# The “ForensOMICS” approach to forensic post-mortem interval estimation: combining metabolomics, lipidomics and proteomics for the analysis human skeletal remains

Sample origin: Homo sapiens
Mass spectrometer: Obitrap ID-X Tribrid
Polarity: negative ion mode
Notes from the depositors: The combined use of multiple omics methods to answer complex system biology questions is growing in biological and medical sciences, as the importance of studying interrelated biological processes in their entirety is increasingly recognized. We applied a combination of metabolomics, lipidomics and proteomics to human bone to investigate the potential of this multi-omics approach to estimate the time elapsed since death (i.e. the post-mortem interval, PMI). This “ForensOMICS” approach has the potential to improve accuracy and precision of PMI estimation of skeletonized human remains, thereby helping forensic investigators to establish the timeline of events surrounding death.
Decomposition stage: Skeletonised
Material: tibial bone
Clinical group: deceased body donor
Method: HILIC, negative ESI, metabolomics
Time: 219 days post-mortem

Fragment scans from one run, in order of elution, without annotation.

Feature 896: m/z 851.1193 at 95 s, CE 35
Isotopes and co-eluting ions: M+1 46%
msms = [(112.985, 100), (134.997, 34), (156.927, 44), (231.035, 50), (261.279, 56), (270.852, 45), (297.274, 50), (398.130, 49), (495.743, 45), (842.941, 63)]

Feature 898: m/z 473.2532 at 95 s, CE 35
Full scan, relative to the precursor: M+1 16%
msms = [(68.995, 29), (112.985, 100), (265.050, 7), (291.000, 6), (304.870, 6), (309.848, 7), (375.666, 6), (425.293, 6)]

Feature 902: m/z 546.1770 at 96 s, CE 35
msms = [(78.988, 64), (90.093, 56), (112.985, 65), (159.893, 100), (183.185, 58), (186.080, 71), (246.139, 60), (250.745, 66), (323.152, 71), (433.326, 58), (446.445, 61), (471.561, 55), (528.161, 99)]

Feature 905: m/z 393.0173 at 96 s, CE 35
msms = [(71.013, 100), (90.959, 60), (100.928, 54), (112.985, 73), (126.166, 58)]

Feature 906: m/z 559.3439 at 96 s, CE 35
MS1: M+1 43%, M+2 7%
msms = [(97.028, 12), (107.979, 11), (108.150, 13), (109.141, 12), (112.985, 100), (160.799, 14), (189.980, 12), (220.819, 12), (222.845, 12), (312.784, 12), (405.978, 15), (409.443, 13), (503.913, 13), (506.223, 13)]

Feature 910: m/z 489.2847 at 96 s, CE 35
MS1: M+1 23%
msms = [(68.995, 29), (112.985, 100), (173.402, 17), (173.412, 8), (238.709, 4), (296.487, 4), (306.080, 4), (452.594, 4)]

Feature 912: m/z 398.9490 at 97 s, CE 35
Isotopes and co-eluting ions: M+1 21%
msms = [(68.995, 37), (103.011, 24), (112.985, 100), (154.973, 49), (219.151, 28), (229.964, 22), (333.373, 22), (362.374, 25)]

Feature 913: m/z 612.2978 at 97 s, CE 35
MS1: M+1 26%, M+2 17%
msms = [(112.985, 100), (122.156, 20), (122.163, 22), (334.172, 23), (502.079, 22)]

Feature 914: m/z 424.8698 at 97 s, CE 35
msms = [(78.730, 17), (87.816, 18), (89.365, 21), (102.208, 22), (105.304, 17), (112.985, 43), (147.286, 20), (147.296, 27), (147.304, 42), (147.314, 80), (147.323, 22), (147.332, 29), (173.403, 100), (173.412, 41), (203.616, 19), (285.790, 23), (291.846, 17), (314.475, 20)]

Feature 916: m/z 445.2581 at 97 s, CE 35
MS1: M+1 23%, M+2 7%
msms = [(68.995, 36), (112.985, 100)]

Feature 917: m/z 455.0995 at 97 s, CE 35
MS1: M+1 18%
msms = [(68.995, 20), (112.985, 100), (340.044, 6), (354.938, 5), (391.233, 11), (409.242, 12)]

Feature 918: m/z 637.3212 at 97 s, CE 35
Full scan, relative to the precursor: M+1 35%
msms = [(112.985, 100), (122.155, 16), (122.159, 18), (126.993, 15), (193.966, 13), (203.234, 14), (211.121, 14), (309.814, 13), (338.043, 16)]

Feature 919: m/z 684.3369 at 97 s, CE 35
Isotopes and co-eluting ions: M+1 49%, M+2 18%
msms = [(91.009, 9), (112.985, 100), (119.894, 9), (126.019, 11), (184.069, 9), (279.203, 10), (421.698, 11), (512.501, 10)]

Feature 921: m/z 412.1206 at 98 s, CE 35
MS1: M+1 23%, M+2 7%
msms = [(68.995, 26), (112.985, 48), (118.992, 11), (168.989, 100), (218.985, 29), (333.148, 4), (368.975, 87)]

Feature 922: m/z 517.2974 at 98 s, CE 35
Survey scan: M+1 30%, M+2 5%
msms = [(112.985, 100), (135.022, 6), (173.118, 6), (299.116, 6), (362.266, 7), (405.448, 8)]

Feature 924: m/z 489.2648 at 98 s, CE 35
msms = [(68.995, 34), (112.985, 100)]

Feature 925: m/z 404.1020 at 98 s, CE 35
msms = [(64.961, 32), (80.972, 27), (93.942, 32), (112.985, 100)]

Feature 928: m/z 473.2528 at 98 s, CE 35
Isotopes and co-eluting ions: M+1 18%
msms = [(68.995, 28), (84.052, 5), (112.985, 100), (133.158, 5), (165.959, 5), (229.884, 4), (265.266, 4), (409.137, 5)]

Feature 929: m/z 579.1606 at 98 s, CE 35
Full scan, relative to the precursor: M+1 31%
msms = [(112.985, 100), (262.050, 33), (351.287, 9), (361.022, 9), (435.994, 10), (463.744, 9), (474.950, 9)]

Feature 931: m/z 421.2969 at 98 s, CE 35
msms = [(68.995, 16), (86.039, 8), (89.024, 100), (99.097, 7), (112.985, 45), (197.017, 8), (266.984, 12), (316.981, 43), (336.987, 15), (354.659, 7), (397.327, 7)]

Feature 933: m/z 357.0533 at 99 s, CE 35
msms = [(68.995, 38), (80.034, 7), (85.046, 9), (112.985, 100), (164.935, 8), (234.737, 8), (261.755, 7), (286.097, 7), (299.094, 8), (313.386, 8)]

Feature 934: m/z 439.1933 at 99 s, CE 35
msms = [(68.995, 34), (112.985, 100), (143.016, 10), (235.142, 10)]

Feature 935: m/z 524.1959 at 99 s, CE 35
msms = [(97.124, 14), (112.985, 100), (130.947, 15), (152.035, 29), (160.796, 12), (316.867, 15), (488.181, 27), (513.550, 13)]

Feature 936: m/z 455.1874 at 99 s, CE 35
msms = [(68.995, 29), (112.985, 100), (147.166, 6), (165.944, 5), (196.849, 6), (230.877, 6), (239.791, 7), (274.835, 6), (391.233, 28), (409.242, 14)]

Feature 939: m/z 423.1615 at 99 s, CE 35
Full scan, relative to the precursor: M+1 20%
msms = [(66.079, 4), (68.995, 32), (89.024, 8), (112.985, 100), (182.985, 6), (198.146, 5), (226.975, 6), (262.881, 4), (333.049, 5), (391.664, 5)]

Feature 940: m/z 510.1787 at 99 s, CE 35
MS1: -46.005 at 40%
msms = [(100.867, 11), (112.985, 100), (242.192, 12), (333.955, 12), (479.257, 14)]

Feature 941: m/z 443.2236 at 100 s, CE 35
msms = [(68.995, 30), (79.877, 5), (85.086, 5), (100.125, 6), (102.956, 5), (112.985, 100), (124.029, 5), (236.201, 6), (304.110, 5), (431.790, 5)]

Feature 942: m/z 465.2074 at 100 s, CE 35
msms = [(68.939, 10), (68.995, 41), (112.985, 100), (321.370, 15), (424.756, 12), (450.099, 12)]

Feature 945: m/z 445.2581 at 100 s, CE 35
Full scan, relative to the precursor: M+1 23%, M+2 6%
msms = [(68.995, 41), (112.985, 100), (380.975, 12)]

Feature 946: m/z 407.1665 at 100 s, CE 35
msms = [(68.995, 35), (112.985, 100), (138.995, 11), (163.039, 16), (166.990, 12), (181.050, 5), (210.979, 84)]
